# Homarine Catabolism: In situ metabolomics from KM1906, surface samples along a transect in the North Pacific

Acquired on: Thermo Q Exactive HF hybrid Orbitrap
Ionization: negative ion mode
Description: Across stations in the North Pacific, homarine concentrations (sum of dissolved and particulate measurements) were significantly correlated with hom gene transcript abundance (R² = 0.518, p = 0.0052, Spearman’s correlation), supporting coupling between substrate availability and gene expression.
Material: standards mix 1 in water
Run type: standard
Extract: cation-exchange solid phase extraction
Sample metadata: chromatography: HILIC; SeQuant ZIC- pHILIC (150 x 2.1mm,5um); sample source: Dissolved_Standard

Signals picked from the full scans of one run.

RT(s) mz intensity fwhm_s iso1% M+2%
953 91.029 7.0e5 4 - -
953 145.051 5.1e5 7 - -
953 148.051 4.5e5 5 - -
953 120.056 4.2e5 6 - -
953 68.013 4.1e5 5 - -
953 122.035 3.5e5 7 - -
953 92.024 3.4e5 8 - -
953 105.045 3.4e5 5 - -
953 163.062 3.3e5 5 - -
953 65.013 3.3e5 4 - -
953 136.051 3.3e5 5 - -
953 157.051 3.2e5 8 - -
953 130.040 3.1e5 7 - -
956 61.996 8.0e5 34 - -
960 194.906 2.1e6 108 - -
960 117.928 3.7e5 82 - -
963 161.093 4.5e5 26 - -
967 61.001 3.1e5 12 - -
970 109.040 6.4e5 4 - -
976 61.987 1.3e6 10 - -
976 195.906 3.6e5 110 - -
982 61.987 1.2e6 7 - -
982 61.017 5.6e5 14 - -
985 80.964 6.6e5 67 - -
985 214.081 5.1e5 8 - -
986 106.040 1.8e6 4 - -
986 107.035 6.4e5 14 - -
986 61.017 3.7e5 6 - -
987 211.913 3.3e5 6 - -
988 116.928 3.1e6 113 - -
989 61.987 1.2e6 5 - -
989 61.996 7.8e5 69 - -
990 106.040 2.2e6 10 - -
992 61.987 1.2e6 9 - -
992 90.970 4.4e5 89 - -
993 214.080 5.0e5 53 - -
993 117.928 3.5e5 28 - -
1000 61.987 1.4e6 5 - -
1004 90.970 4.2e5 34 - -
1022 106.040 2.1e6 6 - -
1022 107.035 6.4e5 5 - -
1022 132.056 4.3e5 4 - -
1023 109.040 7.1e5 6 - -
1023 91.029 3.8e5 7 - -
1028 61.987 1.2e6 10 - -
1029 116.928 1.3e6 41 - -
1033 83.024 6.0e5 8 - -
1034 61.987 1.2e6 13 - -
1035 80.964 6.2e5 22 - -
1037 188.939 3.4e5 190 - -
1039 61.017 3.9e5 7 - -
1040 65.013 3.5e5 21 - -
1041 61.987 1.2e6 11 - -
1041 214.080 4.6e5 19 - -
1041 61.018 3.4e5 6 - -
1044 106.040 2.8e6 22 5 -
1044 109.040 8.3e5 22 8 -
1044 132.056 4.9e5 12 - -
1044 91.029 4.6e5 22 - -
1045 145.051 3.8e5 8 - -
1046 154.947 7.5e5 178 - -
1047 162.959 6.4e5 188 - -
1048 107.035 6.2e5 19 - -
1048 228.932 4.1e5 108 - -
1051 83.024 8.3e5 8 - -
1051 68.013 3.9e5 17 - -
1055 107.035 5.1e5 5 - -
1056 90.970 4.5e5 61 - -
1058 61.017 4.8e5 7 - -
1060 232.925 4.1e5 78 - -
1061 83.024 5.5e5 5 - -
1062 172.957 2.4e6 178 - -
1062 107.035 4.9e5 5 - -
1063 145.097 3.2e5 13 - -
1065 61.987 1.3e6 8 - -
1069 116.928 9.5e5 20 - -
1070 61.996 8.6e5 33 - -
1070 132.056 5.9e5 6 - -
1071 106.040 2.3e6 8 - -
1071 214.080 4.9e5 37 - -
1071 68.013 3.3e5 4 - -
1071 272.884 3.1e5 21 - -
1072 478.791 6.6e5 9 - -
1072 522.756 3.5e5 12 - -
1072 191.019 3.1e5 19 - -
1072 115.075 3.1e5 343 - -
1073 158.925 1.5e6 13 - -
1073 394.847 3.1e5 10 - -
1074 238.892 2.3e7 11 0 2
1074 118.941 2.1e6 13 - -
1074 316.869 7.4e5 8 - -
1074 61.017 5.3e5 5 - -
1074 500.774 4.9e5 11 - -
1074 78.958 4.3e5 15 - -
1075 260.874 2.7e6 17 - -
1075 96.959 1.1e6 14 - -
1075 61.987 1.1e6 5 - -
1076 282.856 1.0e6 18 - -
1077 135.944 5.5e5 16 - -
1077 271.865 4.9e5 13 - -
1079 61.987 1.2e6 7 - -
1083 61.987 1.2e6 7 - -
1086 61.996 7.3e5 8 - -
1088 61.001 4.0e5 31 - -
1088 211.912 3.0e5 5 - -
1089 61.017 5.6e5 5 - -
1089 61.018 3.2e5 18 - -
1093 116.928 8.1e5 18 - -
1094 214.080 5.1e5 33 - -
1096 61.996 8.0e5 8 - -
1097 106.040 3.5e6 15 5 -
1097 109.040 9.6e5 31 - -
1097 91.029 6.4e5 21 - -
1097 145.051 5.1e5 7 - -
1097 136.051 4.0e5 5 - -
1097 122.035 3.8e5 6 - -
1097 92.024 3.6e5 4 - -
1097 163.062 3.3e5 7 - -
1098 61.987 1.2e6 39 - -
1100 68.013 4.3e5 6 - -
1105 318.859 4.1e5 13 - -
1106 61.017 6.8e5 6 - -
1106 211.912 3.2e5 8 - -
1108 173.104 9.5e5 31 - -
1108 116.928 7.8e5 11 - -
1109 61.018 4.5e5 5 - -
1109 91.021 3.3e5 329 - -
1110 61.996 7.6e5 21 - -
1112 132.056 4.4e5 32 - -
1116 116.928 6.7e5 10 - -
1119 61.018 3.1e5 13 - -
1121 61.017 4.9e5 19 - -
1125 83.024 8.2e5 8 - -
1128 109.040 8.3e5 6 - -
1129 90.970 4.2e5 11 - -
1129 61.001 3.3e5 38 - -
1134 132.056 4.4e5 15 - -
1135 116.928 6.7e5 41 - -
1137 61.996 6.9e5 13 - -
1139 61.987 1.3e6 10 - -
1139 109.040 7.1e5 17 10 -
1149 61.987 1.2e6 12 - -
1152 106.040 2.0e6 12 - -
1153 132.056 4.3e5 7 - -
1154 61.017 4.8e5 7 - -
1157 214.081 5.2e5 12 - -
1163 61.987 1.1e6 7 - -
1165 106.040 2.9e6 13 6 -
1165 109.040 7.7e5 19 6 -
1165 107.035 7.4e5 11 - -
1165 145.051 4.2e5 9 - -
1165 120.056 3.1e5 4 - -
1171 214.080 5.4e5 74 - -
1172 211.912 3.5e5 7 - -
1172 61.017 3.2e5 4 - -
1174 61.996 7.4e5 32 - -
1177 131.036 3.3e5 8 - -
1181 61.996 6.5e5 8 - -
1193 61.001 3.2e5 23 - -
1196 61.017 6.0e5 11 - -
1198 61.987 1.3e6 46 - -
1199 61.996 7.5e5 9 - -
1199 107.035 7.3e5 5 - -
1199 132.056 5.4e5 5 - -
1199 145.051 3.1e5 9 - -
1206 61.996 6.7e5 13 - -
1213 61.987 1.1e6 6 - -
1214 61.001 3.1e5 4 - -
1216 61.017 5.3e5 12 - -
1216 211.913 3.0e5 5 - -
1219 214.080 4.8e5 47 - -
1220 61.987 1.1e6 7 - -
1221 83.024 1.1e6 7 - -
1221 94.992 4.6e5 133 - -
1230 109.040 1.1e6 16 - -
1230 132.056 6.3e5 24 - -
1230 122.035 3.3e5 18 - -
1239 61.996 8.7e5 51 - -
1239 80.964 8.3e5 68 - -
1239 91.029 7.8e5 13 - -
1239 210.059 5.1e5 29 - -
1239 82.029 4.8e5 12 - -
1240 61.987 1.3e6 10 - -
1240 61.017 7.4e5 5 - -
1240 211.912 3.6e5 6 - -
1242 61.001 3.2e5 24 - -
1243 145.051 6.2e5 16 - -
1243 122.035 4.6e5 8 - -
1243 95.024 3.6e5 26 - -
1243 66.009 3.5e5 5 - -
1244 90.970 4.9e5 145 - -
1246 132.056 9.3e5 40 - -
1246 131.035 3.7e5 20 - -
1246 130.040 3.3e5 31 - -
1246 150.067 3.1e5 28 - -
1247 61.987 1.2e6 7 - -
1252 134.035 3.5e5 28 - -
1256 106.040 4.1e6 45 - -
1256 109.040 1.6e6 29 7 -
1256 107.035 1.2e6 15 - -
